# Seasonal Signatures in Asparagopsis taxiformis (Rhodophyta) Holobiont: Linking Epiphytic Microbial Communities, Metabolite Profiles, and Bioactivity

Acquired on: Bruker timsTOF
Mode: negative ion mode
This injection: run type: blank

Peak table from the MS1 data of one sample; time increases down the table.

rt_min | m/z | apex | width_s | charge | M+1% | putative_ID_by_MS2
0.34 | 143.915 | 1.7e3 | 16 | - | - |
0.46 | 119.947 | 1.6e4 | 4 | - | - |
0.48 | 126.905 | 3.5e4 | 8 | - | - |
0.48 | 116.973 | 4.2e3 | 8 | - | - |
0.50 | 249.127 | 1.0e4 | 6 | - | - |
0.50 | 186.114 | 6.2e3 | 6 | - | - |
0.50 | 246.898 | 2.9e3 | 8 | - | - |
0.50 | 392.855 | 2.3e3 | 7 | - | - |
0.50 | 148.062 | 2.0e3 | 5 | - | - |
0.52 | 400.868 | 1.4e4 | 12 | - | - |
0.52 | 440.861 | 6.4e3 | 8 | - | - |
0.52 | 506.833 | 4.4e3 | 8 | - | - |
0.52 | 118.952 | 4.1e3 | 7 | - | - |
0.52 | 612.797 | 4.1e3 | 7 | - | - |
0.52 | 120.067 | 4.1e3 | 8 | - | - |
0.52 | 347.887 | 3.7e3 | 7 | - | - |
0.52 | 352.863 | 3.6e3 | 9 | - | - |
0.52 | 239.078 | 2.7e3 | 6 | - | - |
0.52 | 367.883 | 2.6e3 | 9 | - | - |
0.52 | 286.891 | 2.6e3 | 11 | - | - |
0.52 | 458.828 | 2.5e3 | 9 | - | - |
0.52 | 546.825 | 2.3e3 | 6 | - | - |
0.52 | 219.992 | 2.2e3 | 7 | - | - |
0.52 | 564.792 | 1.6e3 | 7 | - | - |
0.52 | 180.926 | 1.6e3 | 7 | - | - |
0.55 | 334.897 | 1.2e4 | 17 | - | - |
0.55 | 228.932 | 1.1e4 | 28 | - | - |
0.55 | 312.914 | 5.3e3 | 27 | - | - |
0.55 | 434.845 | 3.1e3 | 36 | - | - |
0.55 | 350.871 | 2.6e3 | 31 | - | - |
0.55 | 417.857 | 2.5e3 | 20 | - | - |
0.55 | 450.841 | 2.5e3 | 12 | - | - |
0.55 | 364.874 | 2.4e3 | 18 | - | - |
0.55 | 606.780 | 2.2e3 | 11 | - | - |
0.55 | 376.907 | 2.2e3 | 28 | - | - |
0.55 | 397.861 | 2.1e3 | 17 | - | - |
0.55 | 456.834 | 1.7e3 | 15 | - | - |
0.57 | 294.904 | 9.3e3 | 24 | - | - |
0.57 | 500.815 | 2.8e3 | 24 | - | - |
0.57 | 416.842 | 2.1e3 | 29 | - | - |
0.57 | 140.978 | 2.0e3 | 59 | - | - |
0.57 | 270.943 | 1.8e3 | 21 | - | - |
0.57 | 244.906 | 1.8e3 | 28 | - | - |
0.58 | 206.950 | 7.6e3 | 34 | - | - |
0.58 | 162.960 | 2.6e3 | 28 | - | - |
0.58 | 344.878 | 2.5e3 | 24 | - | - |
0.58 | 204.913 | 2.1e3 | 59 | - | - |
0.58 | 310.878 | 1.9e3 | 48 | - | - |
0.60 | 311.893 | 2.0e3 | 22 | - | - |
0.62 | 204.971 | 1.7e3 | 24 | - | - |
0.67 | 291.897 | 2.0e3 | 25 | - | - |
0.67 | 346.848 | 1.7e3 | 37 | - | - |
0.67 | 310.935 | 1.7e3 | 14 | - | - |
0.70 | 306.898 | 2.4e3 | 33 | - | - |
0.72 | 262.908 | 1.7e3 | 39 | - | - |
0.84 | 224.916 | 1.6e3 | 40 | - | - |
0.86 | 194.906 | 8.6e3 | 436 | - | - |
0.86 | 142.996 | 1.9e3 | 99 | - | - |
0.89 | 154.948 | 1.6e3 | 22 | - | - |
0.93 | 264.909 | 1.7e3 | 40 | - | - |
0.96 | 195.906 | 1.7e3 | 62 | - | - |
1.10 | 204.971 | 1.6e3 | 12 | - | - |
1.48 | 204.971 | 1.6e3 | 35 | - | - |
1.53 | 262.908 | 1.7e3 | 23 | - | - |
1.90 | 116.951 | 1.6e3 | 10 | - | - |
1.92 | 174.993 | 1.8e3 | 116 | - | - |
1.94 | 346.848 | 1.6e3 | 57 | - | - |
1.99 | 201.026 | 2.5e3 | 189 | - | - |
2.50 | 346.848 | 1.6e3 | 10 | - | - |
2.57 | 264.926 | 1.7e3 | 197 | - | - |
2.69 | 134.924 | 1.7e3 | 198 | - | - |
3.57 | 142.996 | 1.7e3 | 12 | - | - |
3.74 | 235.905 | 1.8e3 | 95 | - | - |
4.08 | 222.915 | 6.0e3 | 376 | - | - |
4.15 | 262.908 | 2.0e3 | 258 | - | - |
4.22 | 288.887 | 3.8e3 | 144 | - | - |
4.29 | 420.188 | 4.2e3 | 7 | - | - |
4.32 | 308.884 | 2.1e3 | 102 | - | - |
4.32 | 116.951 | 1.6e3 | 68 | - | - |
4.37 | 414.849 | 1.8e3 | 46 | - | - |
4.37 | 255.233 | 1.6e3 | 77 | - | - |
4.53 | 394.851 | 5.4e3 | 118 | - | - |
4.55 | 361.867 | 2.0e3 | 97 | - | - |
4.63 | 328.880 | 6.0e3 | 223 | - | - |
4.68 | 156.943 | 2.6e3 | 192 | - | - |
4.68 | 397.860 | 2.2e3 | 77 | - | - |
4.84 | 417.857 | 2.2e3 | 64 | - | - |
4.87 | 311.893 | 2.3e3 | 87 | - | - |
4.89 | 450.841 | 1.7e3 | 56 | - | - |
4.91 | 364.874 | 2.6e3 | 81 | - | - |
4.94 | 410.826 | 1.7e3 | 38 | - | - |
4.98 | 306.898 | 2.3e3 | 263 | - | - |
5.03 | 144.976 | 7.7e3 | 103 | - | - |
5.06 | 291.896 | 3.0e3 | 76 | - | - |
5.08 | 327.181 | 1.6e3 | 5 | - | - |
5.11 | 416.900 | 1.8e3 | 31 | - | - |
5.16 | 299.045 | 2.6e3 | 30 | - | - |
5.18 | 347.887 | 2.0e3 | 55 | - | - |
5.24 | 261.060 | 5.3e3 | 31 | - | - |
5.24 | 241.076 | 1.9e3 | 29 | - | - |
5.26 | 367.883 | 1.7e3 | 33 | - | - |
5.26 | 407.016 | 1.6e3 | 21 | - | - |
5.27 | 239.078 | 2.5e4 | 33 | - | - |
5.29 | 301.052 | 3.0e3 | 27 | - | - |
5.33 | 240.079 | 4.1e3 | 33 | - | - |
5.39 | 221.067 | 4.8e3 | 28 | - | - |
5.41 | 480.174 | 4.1e3 | 8 | - | - |
5.41 | 546.147 | 2.2e3 | 5 | - | - |
5.41 | 144.965 | 1.6e3 | 70 | - | - |
5.43 | 418.200 | 1.9e5 | 10 | 1 | 24 |
5.43 | 440.182 | 1.0e4 | 10 | 1 | 24 |
5.43 | 586.140 | 2.3e3 | 7 | - | - |
5.43 | 524.164 | 1.9e3 | 6 | - | - |
5.45 | 157.124 | 1.3e4 | 10 | - | - |
5.47 | 293.176 | 1.4e5 | 6 | 1 | 19 | C17H25O4-
5.47 | 236.106 | 4.2e4 | 6 | 1 | 18 |
5.47 | 221.155 | 2.6e4 | 6 | 1 | 16 |
5.47 | 315.158 | 9.9e3 | 6 | - | - |
5.47 | 355.151 | 5.3e3 | 6 | - | - |
5.47 | 461.115 | 4.1e3 | 5 | - | - |
5.47 | 527.087 | 3.4e3 | 5 | - | - |
5.47 | 567.080 | 2.9e3 | 6 | - | - |
5.47 | 633.052 | 2.1e3 | 5 | - | - |
5.49 | 220.147 | 1.6e4 | 7 | - | - |
5.49 | 377.159 | 2.4e3 | 6 | - | - |
5.53 | 309.171 | 4.2e3 | 12 | - | - |
5.65 | 311.892 | 2.6e3 | 75 | - | - |
5.65 | 246.931 | 1.7e3 | 14 | - | - |
5.74 | 523.821 | 1.6e3 | 37 | - | - |
5.76 | 434.849 | 3.6e3 | 131 | - | - |
5.84 | 397.860 | 2.7e3 | 75 | - | - |
5.86 | 381.870 | 1.9e3 | 70 | - | - |
5.86 | 361.869 | 1.8e3 | 41 | - | - |
5.88 | 100.986 | 9.6e3 | 130 | - | - |
5.88 | 344.878 | 2.9e3 | 86 | - | - |
5.93 | 450.840 | 2.3e3 | 89 | - | - |
5.95 | 417.858 | 2.9e3 | 94 | - | - |
5.95 | 500.816 | 2.8e3 | 91 | - | - |
5.96 | 470.839 | 1.8e3 | 73 | - | - |
5.98 | 364.875 | 2.8e3 | 88 | - | - |
6.01 | 144.965 | 1.8e3 | 39 | - | - |
6.01 | 195.906 | 1.8e3 | 43 | - | - |
6.03 | 350.871 | 5.3e3 | 137 | - | - |
6.03 | 372.863 | 1.7e3 | 43 | - | - |
6.05 | 171.139 | 4.8e3 | 8 | - | - |
6.05 | 376.907 | 2.8e3 | 143 | - | - |
6.07 | 245.155 | 2.2e3 | 10 | - | - |
6.08 | 144.976 | 1.0e4 | 121 | - | - |
6.08 | 522.806 | 2.0e3 | 132 | - | - |
6.10 | 556.803 | 1.7e3 | 35 | - | - |
6.12 | 209.155 | 5.3e3 | 11 | - | - |
6.12 | 308.187 | 1.8e3 | 5 | - | - |
6.13 | 367.883 | 3.6e3 | 105 | - | - |
6.19 | 277.181 | 2.0e3 | 6 | - | - |
6.20 | 425.846 | 1.9e3 | 92 | - | - |
6.24 | 206.155 | 5.5e3 | 6 | - | - |
6.26 | 162.960 | 4.5e3 | 216 | - | - |
6.26 | 546.825 | 2.3e3 | 134 | - | - |
6.28 | 235.122 | 4.3e4 | 6 | 1 | 15 |
6.28 | 221.155 | 2.6e4 | 7 | 1 | 15 |
6.28 | 292.192 | 2.6e4 | 6 | 1 | 15 | C17H26NO3-
6.28 | 352.213 | 3.9e3 | 6 | - | - |
6.28 | 220.147 | 3.5e3 | 8 | - | - |
6.28 | 207.139 | 2.7e3 | 5 | - | - |
6.28 | 328.169 | 2.1e3 | 5 | - | - |
6.30 | 540.815 | 1.9e3 | 119 | - | - |
6.32 | 140.978 | 5.1e3 | 188 | - | - |
6.32 | 416.842 | 5.0e3 | 130 | - | - |
6.32 | 408.856 | 2.0e3 | 104 | - | - |
6.34 | 440.861 | 8.2e3 | 130 | - | - |
6.36 | 223.029 | 3.2e3 | 5 | - | - |
6.36 | 562.800 | 1.7e3 | 106 | - | - |
6.38 | 400.868 | 2.0e4 | 135 | - | - |
6.38 | 204.971 | 2.5e3 | 241 | - | - |
6.39 | 310.935 | 2.8e3 | 125 | - | - |
6.39 | 606.780 | 1.6e3 | 58 | - | - |
6.43 | 294.904 | 1.7e4 | 194 | - | - |
6.43 | 310.878 | 4.7e3 | 158 | - | - |
6.44 | 506.832 | 5.2e3 | 132 | - | - |
6.44 | 824.725 | 1.7e3 | 97 | - | - |
6.46 | 188.940 | 3.2e4 | 226 | - | - |
6.50 | 384.876 | 2.1e3 | 110 | - | - |
6.50 | 401.871 | 2.0e3 | 124 | - | - |
6.50 | 556.799 | 1.7e3 | 70 | - | - |
6.52 | 277.184 | 2.7e4 | 11 | 1 | 15 |
6.55 | 271.228 | 2.0e3 | 12 | - | - |
6.57 | 206.950 | 1.5e4 | 220 | - | - |
6.57 | 458.828 | 2.2e3 | 157 | - | - |
6.60 | 312.915 | 9.9e3 | 185 | - | - |
6.62 | 347.887 | 3.9e3 | 105 | - | - |
6.64 | 612.797 | 3.6e3 | 124 | - | - |
6.66 | 297.153 | 8.2e3 | 9 | 1 | 20 |
6.66 | 456.835 | 3.4e3 | 124 | - | - |
6.67 | 334.897 | 2.2e4 | 145 | - | - |
6.67 | 265.148 | 1.6e4 | 5 | 1 | 12 |
6.67 | 122.968 | 1.1e4 | 218 | - | - |
6.73 | 204.913 | 4.8e3 | 211 | - | - |
6.75 | 166.958 | 2.6e3 | 152 | - | - |
6.77 | 291.200 | 2.3e4 | 11 | 1 | 16 |
6.77 | 375.870 | 2.1e3 | 87 | - | - |
